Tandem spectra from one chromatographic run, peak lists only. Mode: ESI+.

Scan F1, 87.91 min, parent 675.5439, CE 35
# S above 40% of base peak
657.6783	658.6168
# M 10-40%
419.3475	535.1433
# W below 10%
313.8954	535.8837	598.5208	623.5662

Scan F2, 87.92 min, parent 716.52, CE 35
# S above 40% of base peak
575.6318
# W below 10%
575.0024

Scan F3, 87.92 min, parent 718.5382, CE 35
# S above 40% of base peak
577.4879	578.6225

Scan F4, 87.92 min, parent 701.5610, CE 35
# S above 40% of base peak
364.2546
# M 10-40%
337.3995	365.3479	575.5335	683.5651
# W below 10%
266.3235	412.0113	560.4014	576.4865	629.7740	682.7831	684.4479

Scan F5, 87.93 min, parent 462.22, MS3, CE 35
# S above 40% of base peak
419.1624
# M 10-40%
265.2049	308.3248
# W below 10%
154.9642	279.2109	331.0656	351.5124	433.3474	444.4367

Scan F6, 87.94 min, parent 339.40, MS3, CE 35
# S above 40% of base peak
108.9754	121.0898	151.0182	163.1774	179.2712	247.2703	265.2269
# M 10-40%
107.0591	110.9119	125.0935	134.8811	147.0335	148.9417	157.1925	161.0819	164.9860	176.9199	191.3286	205.3521	263.3941	283.1674
# W below 10%
124.4900	130.5388	139.1747	159.2107	171.1622	193.1092	209.2180

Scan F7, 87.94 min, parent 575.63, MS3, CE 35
# S above 40% of base peak
239.2202	263.1414	311.1880	313.3376	319.5209	501.6780
# M 10-40%
163.0371	178.9265	238.3522	241.2924	245.2568	249.4754	279.3673	321.3582	329.5541	403.3431	465.7208	519.6959
# W below 10%
175.1388	191.1760	209.2137	212.8246	217.4657	219.2276	248.8436	265.6647	293.4942	455.6135

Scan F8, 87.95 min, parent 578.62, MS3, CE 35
# S above 40% of base peak
265.3219	504.5700
# M 10-40%
165.4408	193.2363	219.2098	237.2585	238.9931	266.5642	321.4194
# W below 10%
247.1618	250.4777	267.4155	268.2531	275.1048	293.1208	295.2174	468.2755	522.1106

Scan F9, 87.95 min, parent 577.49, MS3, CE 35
# S above 40% of base peak
239.1428	265.3574	297.5879	389.2540
# M 10-40%
198.2866	219.3696	228.2720	237.2396	251.3435	256.9509	267.0295	293.6466	307.3915	313.3849	341.3119	503.9854

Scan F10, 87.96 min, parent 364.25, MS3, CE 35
# S above 40% of base peak
266.3772
# W below 10%
118.7814

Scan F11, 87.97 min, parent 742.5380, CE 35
# S above 40% of base peak
601.5203

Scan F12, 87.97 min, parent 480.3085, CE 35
# S above 40% of base peak
339.3506	462.2760
# W below 10%
419.2480

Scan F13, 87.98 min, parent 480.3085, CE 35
# S above 40% of base peak
340.3166	463.3368
# M 10-40%
462.3336
# W below 10%
420.0803

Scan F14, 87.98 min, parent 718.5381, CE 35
# S above 40% of base peak
577.5451	578.5433

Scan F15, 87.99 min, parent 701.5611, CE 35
# S above 40% of base peak
364.4193	683.6519
# M 10-40%
337.3875	338.4048	365.3527	575.6651	682.6844
# W below 10%
323.1949	362.2104	363.1868	460.2458	473.5029	571.9777	573.1694	576.8002	594.5734	596.3820	624.4767	655.1431	684.3272

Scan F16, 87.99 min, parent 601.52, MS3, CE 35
# S above 40% of base peak
263.3383	265.3666	319.3184	527.5626
# M 10-40%
203.1847	241.3853	245.3503	247.4738	321.3903	335.3067	339.2701	545.5809
# W below 10%
173.0669	185.1129	187.3446	189.2805	207.0382	259.1565	273.4807	277.1843	285.3516	317.6097	331.2282	361.3900	415.5753	479.3452	491.7173	573.5298

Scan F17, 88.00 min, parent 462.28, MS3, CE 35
# S above 40% of base peak
419.1985
# M 10-40%
265.3274	308.3975
# W below 10%
154.9345	247.2742	307.0795	364.1843	444.4452

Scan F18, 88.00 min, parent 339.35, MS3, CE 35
# S above 40% of base peak
109.0769	120.9664	135.1568	151.0945	247.1817	265.2636
# M 10-40%
106.8020	123.0040	125.0354	129.0570	149.0813	153.0744	159.2988	161.0816	163.1501	164.9396	173.0244	177.1979	190.7926	193.0630	195.4029	279.4966	321.2765
# W below 10%
155.2773	181.0353	201.2332	205.0671	263.3516

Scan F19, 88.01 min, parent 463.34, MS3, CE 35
# S above 40% of base peak
420.1464
# M 10-40%
266.1856	309.3463	419.0442
# W below 10%
180.1874	248.4332	262.1201	279.9593	335.9999

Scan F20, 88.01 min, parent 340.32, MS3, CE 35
# S above 40% of base peak
107.0027	182.2132	248.2176	266.0636
# M 10-40%
105.2754	109.0828	110.6895	120.9334	122.1905	125.6649	128.0934	128.8959	135.2253	135.9708	136.7447	150.1902	151.9327	177.2779	179.3612	191.1880	206.1407	208.2120	262.4662	264.4607	273.0843	280.4112
# W below 10%
111.8257	148.1958

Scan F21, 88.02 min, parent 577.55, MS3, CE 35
# S above 40% of base peak
237.3422	265.4071
# M 10-40%
190.2342	219.1793	238.4134	239.3781	246.4266	247.1245	267.2410	321.3878	339.4372	503.4735
# W below 10%
205.3348	220.9074

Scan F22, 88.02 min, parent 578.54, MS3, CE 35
# S above 40% of base peak
237.1630	265.3010
# M 10-40%
219.2482	238.9950	247.3307	267.2591	313.4669	339.2997	503.6500	504.7608
# W below 10%
165.1796	179.1902	180.2104	180.8550	190.2332	191.1694	221.0901	246.3504	248.4422	266.5040	268.0573	285.2614	295.2052	299.3091	320.2814	373.7077	522.3063	559.7476

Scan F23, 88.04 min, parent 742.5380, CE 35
# S above 40% of base peak
601.5483

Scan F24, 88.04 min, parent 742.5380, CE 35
# S above 40% of base peak
602.6537
# M 10-40%
601.5083

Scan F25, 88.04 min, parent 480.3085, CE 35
# S above 40% of base peak
339.3176	340.3616	462.2426	463.1896
# W below 10%
419.2098	420.1704

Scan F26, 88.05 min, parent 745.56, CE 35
# S above 40% of base peak
604.5760
# M 10-40%
603.0217	603.9389

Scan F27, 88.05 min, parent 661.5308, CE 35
# S above 40% of base peak
643.2263	644.3088
# W below 10%
184.1060	229.0978	230.2860	273.9158	309.2677	352.8173	364.0911	397.2239	415.5098	433.3187	491.3882	503.7869	512.2844	520.8675	541.7395	546.6820	547.9947	584.4506	614.6844	625.3493

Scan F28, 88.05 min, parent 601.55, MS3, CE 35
# S above 40% of base peak
263.2337	265.2274	319.1794
# M 10-40%
245.3206	247.2386	277.4401	301.3647	303.4160	321.2773	339.2391	509.6639	527.4244	528.1127
# W below 10%
173.1194	175.2703	187.1015	191.1239	198.8585	203.2081	205.3834	221.1928	235.2888	250.6117	317.1494	381.5604	385.5259	545.2496

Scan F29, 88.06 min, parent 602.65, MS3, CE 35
# S above 40% of base peak
263.2498	265.2701	266.3167	319.1911	321.3766
# M 10-40%
185.1493	228.3451	247.7489	248.4885	251.4911	317.3636	320.2513	322.5158	338.5363	348.6330	397.9036	416.6674	500.4941	510.4971	527.5975	528.6231	546.6933
# W below 10%
214.1991	235.2030	241.1663	318.3036	340.5298	401.5504

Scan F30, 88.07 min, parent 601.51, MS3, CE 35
# S above 40% of base peak
265.1294

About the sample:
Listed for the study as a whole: food metagenome, blank sample
MS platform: LTQ-FT (Thermo Fisher Scientific)
Run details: food: Cheeses (processed); organism: food metagenome
Project: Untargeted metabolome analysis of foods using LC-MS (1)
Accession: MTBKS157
